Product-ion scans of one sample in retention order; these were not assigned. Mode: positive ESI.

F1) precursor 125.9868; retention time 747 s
56.9647,8
69.0698,4
78.0339,7
79.0538,4
80.0495,7
81.0697,3
82.0135,4
82.0656,6
82.9809,4
84.9599,100
96.0809,21
102.9700,6
124.0396,6
124.0764,25

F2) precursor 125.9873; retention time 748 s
56.9645,10
69.0704,3
78.0335,4
80.0499,8
84.9596,100
96.0808,24
110.9757,5
124.0398,11
124.0757,21

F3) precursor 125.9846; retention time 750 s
55.9340,3
56.9644,10
78.0331,4
79.0545,6
80.0497,7
82.9803,5
84.9597,100
96.0453,4
96.0809,34
124.0408,5
124.0760,19

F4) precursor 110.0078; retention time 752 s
55.9811,38
56.9650,28
65.0382,14
67.0409,14
67.9352,18
68.9824,59
72.9379,46
81.9373,16
82.9810,15
86.9927,84
87.0042,24
90.9486,18
97.9536,16
99.9482,100

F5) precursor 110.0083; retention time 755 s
56.9648,27
68.9822,48
72.9366,32
82.0652,26
82.9804,45
86.9935,59
87.0047,29
87.9936,15
90.9477,51
96.9898,16
97.9527,15
97.9908,15
99.9483,100
105.0027,25

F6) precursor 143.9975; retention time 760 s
60.9863,20
62.9289,14
62.9819,55
78.9972,16
80.9934,42
84.9598,85
90.9879,21
99.0035,29
104.0091,65
106.0042,27
118.0666,23
122.0193,100
124.0148,41
142.0860,14

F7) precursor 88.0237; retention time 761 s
55.9352,15
55.9811,17
56.9652,28
56.9776,14
60.9870,15
65.9662,14
69.0322,16
70.0650,100
71.0118,17
72.9369,65
81.9381,19
85.9661,14
86.0600,26
86.0958,13

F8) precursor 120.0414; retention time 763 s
65.0386,85
72.0809,8
78.9846,21
92.0496,100
93.0527,8
96.9952,9
120.0442,20

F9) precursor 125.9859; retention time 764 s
56.9648,7
78.0343,4
80.0490,16
82.0659,4
82.9807,4
84.9599,100
86.0610,4
96.0443,6
96.0808,20
98.9756,4
102.9700,7
124.0389,6
124.0758,19

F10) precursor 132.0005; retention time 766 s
56.9642,26
69.0699,22
78.9975,57
80.9936,100
88.0135,20
88.9513,24
88.9809,31
88.9929,20
90.9889,17
97.0067,18
99.0038,82
104.0086,25
108.9889,17
118.9945,41

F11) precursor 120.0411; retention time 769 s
65.0386,88
66.0421,6
72.0809,9
78.9845,22
92.0497,100
93.0525,5
96.9956,12
120.0447,12

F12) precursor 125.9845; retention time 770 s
56.9648,5
79.0544,3
82.0669,3
84.9597,100
94.0654,5
96.0810,23
100.0247,3
102.9696,5
124.0401,8
124.0758,21

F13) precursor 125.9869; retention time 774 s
56.9641,3
68.9820,3
79.0537,5
80.0488,5
84.9600,100
96.0443,5
96.0805,19
102.9702,4
124.0394,6
124.0755,13

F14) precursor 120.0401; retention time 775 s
65.0385,92
66.0422,4
72.0810,4
78.9845,21
92.0494,100
93.0533,5
96.9945,15

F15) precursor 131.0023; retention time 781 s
56.9652,39
60.9859,51
62.9824,47
78.9965,52
80.9927,100
86.0962,36
88.0132,29
90.9767,43
90.9883,29
99.0038,53
104.0087,29
108.9878,64
118.9831,81
122.0189,49

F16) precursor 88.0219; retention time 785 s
55.9329,12
55.9803,48
56.9652,46
58.0289,16
62.9818,23
68.0506,15
70.0655,100
72.9370,77
80.9394,11
81.9374,12
81.9782,12
82.0131,11
82.9802,25
86.0594,28

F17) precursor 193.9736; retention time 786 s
58.9603,100
66.0189,30
70.0643,22
72.0812,30
79.0534,19
84.9593,43
97.9917,20
98.0609,27
98.9753,26
99.9868,28
107.0491,21
110.0087,66
128.0195,61
135.0440,43

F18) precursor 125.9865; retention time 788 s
80.0489,6
82.0661,3
84.9598,100
96.0452,4
96.0804,16
102.9710,4
124.0390,5
124.0758,13

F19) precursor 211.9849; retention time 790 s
58.9604,5
70.0655,13
84.9596,100
86.0968,12
88.9522,6
98.0609,8
125.9869,8
138.1280,5
169.0766,19
185.0720,4
192.0680,7
193.0765,88
194.0799,15
194.1173,5

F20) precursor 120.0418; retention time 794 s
65.0386,95
66.0415,7
72.0807,10
78.9846,22
92.0495,100
93.0527,7
96.9952,11
120.0446,15

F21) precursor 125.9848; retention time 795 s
79.0548,6
80.0495,6
81.0705,5
82.9803,9
84.9599,100
96.0809,20
102.9701,4
124.0391,8
124.0757,21

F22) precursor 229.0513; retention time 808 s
55.9334,21
56.9655,21
74.9520,20
84.9598,63
89.9392,23
95.0867,22
97.9914,42
114.9720,100
118.9415,34
119.9514,63
124.9677,19
135.9460,43
145.9294,35
163.9408,28

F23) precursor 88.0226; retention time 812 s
55.9334,10
55.9805,8
56.9655,17
61.0064,7
65.0387,17
68.0491,15
68.9427,5
70.0648,14
72.9370,100
77.9427,8
80.9950,10
81.9373,20
82.9356,7
82.9807,32

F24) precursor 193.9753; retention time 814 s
58.9598,81
66.0188,23
70.0648,21
72.0802,18
82.0143,51
84.9594,35
86.9927,30
98.0961,26
110.0095,100
111.0102,30
128.0193,90
130.0180,29
135.0441,30
186.9362,17

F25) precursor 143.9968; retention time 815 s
60.9864,38
62.9822,63
78.9968,24
80.9930,81
82.9883,20
84.9598,100
99.0030,36
102.0913,20
104.0084,62
106.0047,42
118.0670,21
122.0199,88
124.0154,50
142.0870,43

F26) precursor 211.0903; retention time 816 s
56.9646,3
70.0652,13
84.9597,43
86.0966,6
88.9522,2
98.0608,2
102.9701,3
114.0910,5
125.9871,3
169.0770,13
186.9642,2
193.0760,40
194.0786,7
211.0871,100

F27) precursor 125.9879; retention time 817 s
56.9647,6
69.0698,3
78.0336,5
79.0547,5
80.0495,10
82.0649,4
84.9599,100
96.0808,21
97.9904,4
102.9713,5
110.9761,7
124.0399,8
124.0764,20

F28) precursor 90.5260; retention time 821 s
55.9794,17
56.9650,37
60.0426,10
62.0240,12
65.0385,36
68.0493,12
70.0113,11
71.0318,12
72.0435,23
72.9371,78
78.9828,12
81.9378,23
82.0141,100
88.9927,12

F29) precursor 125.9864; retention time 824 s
56.9646,4
69.0692,3
78.0341,4
80.0497,10
81.0574,4
84.0108,4
84.9598,100
94.0650,4
96.0441,4
96.0812,17
102.9704,6
110.9745,5
124.0388,6
124.0757,20

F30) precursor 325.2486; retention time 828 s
83.0851,22
85.1017,47
95.0860,27
112.9900,20
131.0025,20
237.8822,26
246.8915,23
255.1726,29
262.9291,48
263.9049,100
280.9418,23
285.2788,24
291.1944,22
323.2289,33

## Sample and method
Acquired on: maXis
Run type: blank
Title: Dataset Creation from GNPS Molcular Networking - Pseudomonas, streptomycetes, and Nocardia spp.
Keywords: paired omics, Pseudomonas, Nocardia, Streptomycetes
